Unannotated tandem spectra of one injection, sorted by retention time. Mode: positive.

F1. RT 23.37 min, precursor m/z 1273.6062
525.3147 (16)  581.3575 (52)  637.3969 (100)  1256.2274 (5)  1257.0889 (7)

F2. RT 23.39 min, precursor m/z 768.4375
296.1352 (8)  310.3804 (8)  311.3343 (13)  312.2404 (10)  399.4917 (9)  472.5105 (8)  486.4287 (8)  495.3936 (9)  526.2825 (7)  618.0216 (14)  627.6142 (46)  637.2450 (9)  659.4183 (32)  660.3904 (9)  668.3455 (12)  670.6359 (21)  680.3705 (11)  683.5525 (13)  687.5464 (12)  692.7678 (15)  705.5399 (11)  706.9762 (11)  708.8325 (33)  709.6895 (30)  710.7057 (27)  722.1790 (17)  725.9171 (8)  728.8928 (7)  732.6454 (9)  733.5496 (30)  736.4480 (23)  738.3414 (10)  741.0846 (11)  750.5696 (96)  751.7020 (100)  752.5758 (14)

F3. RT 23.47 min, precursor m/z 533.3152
109.0648 (8)  109.1016 (18)  134.1385 (8)  151.1800 (9)  155.0052 (10)  190.2428 (11)  206.8767 (9)  243.2950 (9)  251.0378 (10)  309.2791 (43)  377.3007 (22)  378.3035 (25)  399.3621 (8)  403.3487 (8)  419.2963 (21)  420.3049 (100)  421.3123 (23)  488.4254 (10)  530.0765 (9)

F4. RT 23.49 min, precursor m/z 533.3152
265.2703 (5)  279.0526 (4)  309.3602 (8)  327.0598 (4)  363.3033 (5)  377.4284 (8)  378.4290 (6)  399.3084 (5)  403.4648 (5)  411.3853 (4)  417.4940 (5)  419.4281 (17)  420.4592 (72)  421.5135 (21)  436.3852 (5)  445.5215 (6)  457.0516 (5)  459.4963 (4)  473.5028 (17)  475.4628 (21)  477.3264 (6)  497.5416 (10)  505.3723 (5)  506.6760 (7)  513.4240 (4)  514.5601 (15)  515.5855 (100)  516.5363 (21)  518.5748 (6)  524.4186 (6)  525.0936 (40)

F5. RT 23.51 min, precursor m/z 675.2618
184.0974 (25)  309.2761 (7)  371.1944 (6)  427.4206 (6)  441.2945 (6)  455.3068 (6)  524.3049 (7)  533.3230 (7)  535.1489 (6)  543.2801 (10)  545.6292 (8)  550.6528 (6)  561.4518 (8)  563.4732 (7)  572.5366 (7)  581.4111 (6)  585.3171 (7)  600.8079 (6)  603.5656 (9)  613.5917 (9)  615.5505 (19)  617.3950 (27)  629.5247 (6)  630.6558 (11)  631.5267 (9)  639.6349 (8)  642.5181 (6)  643.5680 (11)  645.4859 (6)  647.6210 (7)  650.5056 (8)  656.7732 (19)  657.5699 (100)  658.5239 (29)  666.3460 (13)  669.6928 (7)

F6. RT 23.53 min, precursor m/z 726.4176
101.0602 (6)  101.9299 (4)  106.9006 (5)  111.0435 (5)  132.1381 (21)  184.0734 (100)  213.1844 (14)  250.9286 (4)  295.2610 (5)  339.3490 (4)  440.3477 (4)  525.1635 (6)  581.2464 (13)  605.5554 (5)  628.5207 (5)  666.5018 (5)  691.0712 (4)  699.2284 (15)

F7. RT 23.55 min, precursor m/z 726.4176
184.1363 (8)  453.3306 (8)  467.5490 (10)  553.5444 (10)  588.0074 (15)  594.8855 (16)  595.5565 (14)  596.4513 (10)  606.6722 (14)  614.9741 (9)  627.6437 (26)  628.6332 (46)  632.1954 (20)  633.3302 (9)  637.5577 (42)  639.4494 (10)  642.4886 (10)  649.6116 (10)  663.6080 (13)  666.6096 (46)  667.6656 (41)  668.5809 (9)  669.8168 (13)  672.7953 (7)  677.6317 (36)  687.5823 (9)  688.5186 (13)  690.5071 (20)  691.7484 (18)  692.7361 (22)  699.5426 (36)  700.5392 (14)  708.5895 (100)  709.6670 (45)  714.3914 (10)  718.5656 (10)

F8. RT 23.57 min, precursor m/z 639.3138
393.0871 (4)  394.0902 (8)  395.0920 (6)  526.1844 (13)  527.1871 (30)  582.2470 (22)  583.2499 (100)  639.3135 (17)

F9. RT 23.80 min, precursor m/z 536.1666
149.0449 (50)  167.0555 (15)  221.0842 (10)  223.0635 (10)  239.0949 (6)  281.0512 (56)  299.0619 (100)  326.9652 (4)  341.0181 (8)  344.9764 (20)  359.0288 (16)  415.0367 (45)

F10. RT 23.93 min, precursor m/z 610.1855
149.0452 (44)  167.0556 (15)  221.0846 (49)  225.0429 (7)  239.0952 (33)  266.9994 (11)  281.0517 (27)  285.0101 (99)  292.2025 (18)  299.0623 (48)  344.9769 (16)  355.0706 (100)  376.2602 (13)  400.9856 (23)  415.0379 (9)  418.9962 (18)

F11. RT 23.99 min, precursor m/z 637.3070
337.0242 (7)  393.0868 (15)  469.1176 (5)  525.1809 (39)  581.2427 (100)  637.3055 (14)

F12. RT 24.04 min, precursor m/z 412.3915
214.1888 (6)  226.9943 (6)  238.2637 (11)  268.2195 (6)  269.2346 (5)  284.3134 (5)  295.3574 (6)  301.1744 (4)  309.2931 (4)  338.1791 (4)  349.3831 (5)  352.3918 (21)  353.3504 (5)  354.4005 (20)  355.3101 (6)  356.3048 (9)  366.3839 (5)  367.3079 (7)  370.3575 (8)  377.4015 (19)  384.3293 (6)  393.3680 (16)  394.3712 (100)  395.3436 (70)

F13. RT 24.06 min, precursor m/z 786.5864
133.0860 (24)  134.0894 (6)  177.1121 (5)  184.0734 (73)  283.2636 (4)  309.2792 (99)  310.2824 (100)  311.2854 (52)

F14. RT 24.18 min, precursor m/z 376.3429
82.9990 (5)  85.1062 (3)  95.0906 (2)  97.0839 (1)  99.0410 (2)  113.0295 (10)  130.9958 (23)  139.0236 (1)  163.0776 (1)  191.2327 (1)  255.2369 (1)  293.2303 (1)  299.2831 (1)  302.3270 (3)  341.1656 (1)  358.3524 (7)  359.2394 (3)  376.3394 (100)

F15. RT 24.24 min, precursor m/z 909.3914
360.1374 (5)  375.1611 (42)  376.1689 (57)  391.1924 (8)  404.1874 (6)  635.2671 (4)  894.3657 (3)  909.3897 (100)

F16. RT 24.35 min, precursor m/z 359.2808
123.0974 (7)  135.0556 (18)  158.1577 (13)  159.0412 (13)  177.1372 (9)  191.1859 (8)  193.1894 (8)  219.1136 (10)  227.1176 (9)  233.1831 (22)  237.2172 (5)  246.2898 (5)  247.1484 (25)  255.1021 (6)  257.2218 (7)  259.2185 (7)  266.2964 (6)  268.2880 (25)  271.0265 (14)  275.2247 (11)  283.2891 (8)  285.2019 (13)  287.1767 (10)  289.3509 (6)  295.3411 (6)  299.3036 (21)  301.2238 (18)  303.2785 (23)  313.3138 (9)  315.2763 (11)  317.2891 (7)  323.2596 (5)  327.1260 (9)  329.3060 (6)  341.2437 (100)  342.1924 (31)

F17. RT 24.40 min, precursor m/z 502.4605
140.1084 (6)  363.3542 (49)  389.4058 (9)  390.3938 (100)  391.1026 (5)  485.3920 (4)

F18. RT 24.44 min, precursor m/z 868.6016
227.1315 (100)  309.2739 (14)  487.4023 (4)  683.7878 (6)  781.6268 (5)  850.6193 (11)  851.6349 (83)

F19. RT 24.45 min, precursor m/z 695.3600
98.8988 (5)  99.8754 (7)  106.9402 (5)  124.0765 (6)  130.8288 (6)  138.8832 (5)  148.0703 (6)  184.0732 (100)  185.0772 (11)  226.9232 (6)  240.9329 (7)  283.2628 (9)  295.0843 (6)  309.2793 (14)  310.2826 (21)  311.2830 (16)  326.1081 (7)  337.3069 (9)  387.8684 (6)  436.9197 (6)  480.4812 (6)  613.4084 (10)

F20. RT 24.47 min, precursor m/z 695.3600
184.1127 (9)  309.3492 (11)  337.4178 (9)  397.3044 (7)  415.3700 (6)  417.2518 (6)  439.4649 (12)  523.4818 (6)  575.6377 (7)  581.4619 (7)  583.4454 (7)  584.2360 (7)  591.5021 (9)  593.5369 (12)  597.4677 (12)  607.4945 (11)  608.6462 (12)  613.5557 (7)  618.5941 (8)  619.4020 (7)  621.6854 (11)  632.5908 (6)  634.5274 (8)  635.5502 (28)  637.5470 (24)  639.5555 (16)  642.5264 (7)  659.6893 (7)  660.4710 (9)  662.7662 (12)  663.6760 (6)  673.1119 (6)  676.6394 (22)  677.5630 (100)  678.5995 (77)  686.8936 (8)

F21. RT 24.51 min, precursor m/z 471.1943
212.1280 (4)  246.0675 (6)  415.2746 (5)  453.4060 (21)  454.2878 (18)  456.2117 (100)  457.2481 (16)

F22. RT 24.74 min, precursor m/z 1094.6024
341.1767 (14)  493.3177 (37)  609.3701 (4)  625.4561 (34)  777.4637 (100)  909.5372 (58)  1034.8358 (4)

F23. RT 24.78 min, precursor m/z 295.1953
123.1311 (8)  137.0676 (6)  149.1426 (7)  151.1552 (8)  179.2043 (6)  193.2156 (7)  195.2059 (5)  207.2504 (12)  235.2677 (12)  237.2644 (5)  251.2523 (4)  267.2842 (5)  277.2601 (100)

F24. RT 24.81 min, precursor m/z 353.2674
95.1021 (9)  97.0493 (7)  109.0777 (26)  111.0878 (8)  123.1197 (23)  125.0730 (6)  127.0636 (6)  137.0237 (19)  149.0915 (9)  151.0697 (47)  153.1617 (6)  165.0830 (19)  177.1388 (5)  179.1935 (19)  191.1066 (27)  193.2230 (38)  205.1806 (7)  207.2467 (9)  209.2084 (5)  219.2218 (5)  221.2386 (9)  225.2615 (5)  247.1875 (9)  251.2492 (5)  265.1192 (5)  275.2963 (14)  291.2304 (8)  293.2019 (16)  295.2731 (12)  297.2491 (5)  307.3723 (5)  311.2868 (5)  317.2831 (53)  335.3108 (100)  336.2119 (17)

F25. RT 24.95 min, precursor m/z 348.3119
90.0632 (47)  101.9244 (31)  103.0892 (26)  106.8978 (41)  123.0804 (34)  133.0860 (63)  134.0866 (31)  151.0967 (81)  152.1704 (29)  166.0946 (39)  189.1002 (31)  308.1680 (27)  330.2765 (100)

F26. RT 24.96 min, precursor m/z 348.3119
99.0550 (5)  133.0646 (8)  151.0859 (80)  152.0974 (53)  265.2449 (5)  271.2741 (7)  272.2201 (4)  279.9008 (5)  285.3120 (5)  286.3329 (24)  304.2600 (5)  313.3161 (28)  320.3648 (4)  330.3398 (57)  331.3438 (100)  332.0478 (6)

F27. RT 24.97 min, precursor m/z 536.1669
149.0450 (48)  167.0556 (14)  221.0844 (9)  223.0636 (10)  239.0950 (7)  281.0515 (57)  299.0621 (100)  326.9660 (5)  341.0180 (7)  344.9767 (21)  359.0290 (16)  415.0370 (44)

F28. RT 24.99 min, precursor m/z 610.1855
149.0451 (16)  167.0557 (5)  221.0846 (26)  239.0951 (17)  281.0516 (11)  285.0101 (29)  299.0622 (23)  344.9770 (5)  355.0706 (100)  371.2648 (7)  400.9854 (10)  415.0369 (10)  418.9959 (8)  526.3641 (5)

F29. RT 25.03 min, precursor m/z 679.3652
184.0734 (100)  185.0771 (11)

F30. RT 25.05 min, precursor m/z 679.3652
184.0046 (92)  185.0752 (10)  309.2304 (14)  335.2819 (7)  421.4140 (10)  423.3125 (10)  435.3688 (8)  448.4251 (8)  455.2253 (6)  491.4336 (19)  505.3837 (16)  507.4486 (8)  531.4902 (7)  549.5361 (9)  551.6677 (6)  567.5191 (12)  589.5977 (8)  591.4698 (7)  594.3412 (7)  605.4680 (9)  613.7762 (14)  619.5814 (29)  620.5805 (8)  621.4954 (40)  633.6335 (10)  635.5765 (9)  643.7401 (15)  647.6047 (14)  649.3493 (18)  657.6125 (8)  660.9062 (24)  661.7075 (73)  662.5917 (100)  664.1395 (7)  667.5962 (9)  670.8809 (6)

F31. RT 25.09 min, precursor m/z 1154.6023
279.9952 (11)  309.3740 (50)  372.3034 (18)  488.4874 (10)  531.5195 (37)  601.7374 (20)  613.6953 (13)  701.7471 (19)  728.3765 (19)  740.6224 (16)  768.0334 (16)  828.7434 (31)  851.4197 (18)  856.6138 (15)  872.8033 (12)  876.8848 (11)  882.5347 (10)  915.9530 (25)  930.7544 (16)  967.9749 (22)  990.6893 (12)  999.6926 (10)  1003.6990 (15)  1005.1072 (26)  1035.0492 (35)  1057.0740 (23)  1067.8026 (55)  1069.8805 (100)  1078.6611 (28)  1080.8330 (33)  1119.6636 (38)  1121.0249 (22)  1122.8502 (17)  1136.6438 (16)  1137.6259 (77)  1139.4410 (65)

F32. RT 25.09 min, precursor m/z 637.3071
337.0239 (12)  393.0864 (23)  469.1172 (7)  525.1806 (48)  581.2426 (100)  637.3050 (10)

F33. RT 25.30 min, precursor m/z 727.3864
667.5156 (10)  669.3586 (100)  709.5483 (9)  710.5474 (6)

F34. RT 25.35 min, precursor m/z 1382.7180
459.3653 (7)  703.5502 (52)  724.5239 (9)  736.6114 (10)  741.5579 (7)  746.4315 (8)  778.5493 (8)  815.8209 (15)  832.5536 (13)  836.5083 (10)  895.7937 (16)  936.7963 (8)  986.7516 (10)  987.7054 (37)  994.6360 (23)  1029.2975 (13)  1097.9884 (10)  1128.8600 (7)  1159.6654 (14)  1195.7169 (12)  1208.8733 (9)  1224.6071 (21)  1230.1383 (32)  1239.1141 (7)  1271.8088 (62)  1281.6790 (7)  1295.4822 (39)  1308.6101 (9)  1319.0587 (12)  1320.0848 (16)  1321.6616 (12)  1326.7277 (15)  1337.4419 (11)  1339.8223 (23)  1345.9796 (7)  1365.6052 (100)

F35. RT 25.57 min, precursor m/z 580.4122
496.4235 (100)  497.4022 (4)  524.4175 (22)  525.2755 (11)  562.4766 (5)

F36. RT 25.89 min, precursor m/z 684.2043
149.0451 (29)  167.0557 (10)  221.0845 (31)  223.0639 (6)  225.0432 (29)  239.0950 (19)  281.0517 (11)  285.0101 (22)  297.2800 (6)  299.0621 (16)  341.0183 (50)  355.0705 (50)  359.0292 (100)  400.9851 (10)  418.9969 (6)  429.0894 (22)  475.0036 (5)

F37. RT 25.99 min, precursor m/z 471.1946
246.1424 (4)  411.4133 (4)  415.1710 (16)  453.4470 (23)  454.3918 (17)  455.2932 (5)  456.2602 (100)  457.2088 (22)

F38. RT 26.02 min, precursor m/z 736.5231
171.0726 (34)  227.1549 (96)  431.3174 (4)  719.5083 (100)

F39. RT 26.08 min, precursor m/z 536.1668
149.0450 (47)  167.0555 (16)  221.0842 (11)  223.0635 (10)  239.0949 (7)  281.0513 (54)  299.0619 (100)  341.0179 (8)  344.9765 (20)  359.0286 (15)  415.0368 (43)

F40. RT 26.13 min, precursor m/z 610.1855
149.0449 (16)  167.0555 (5)  221.0842 (25)  239.0947 (16)  281.0512 (12)  285.0097 (28)  299.0618 (21)  344.9761 (5)  355.0700 (100)  400.9848 (10)  415.0366 (10)  418.9957 (7)

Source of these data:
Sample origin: Homo sapiens
Instrument: LTQ Orbitrap Velos
Preparation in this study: MPLEx chloroform/methanol extraction of cells, lipid (organic) phase dried; LC-MS/MS lipidomics in positive mode on a C18 HSS T3 column, LTQ Orbitrap Velos.
Sample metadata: method: lipidomics LC-MS/MS, HSST3 column, positive mode; treatment: mock infection (control); time: 0 h; material: primary lung fibroblasts
Dataset: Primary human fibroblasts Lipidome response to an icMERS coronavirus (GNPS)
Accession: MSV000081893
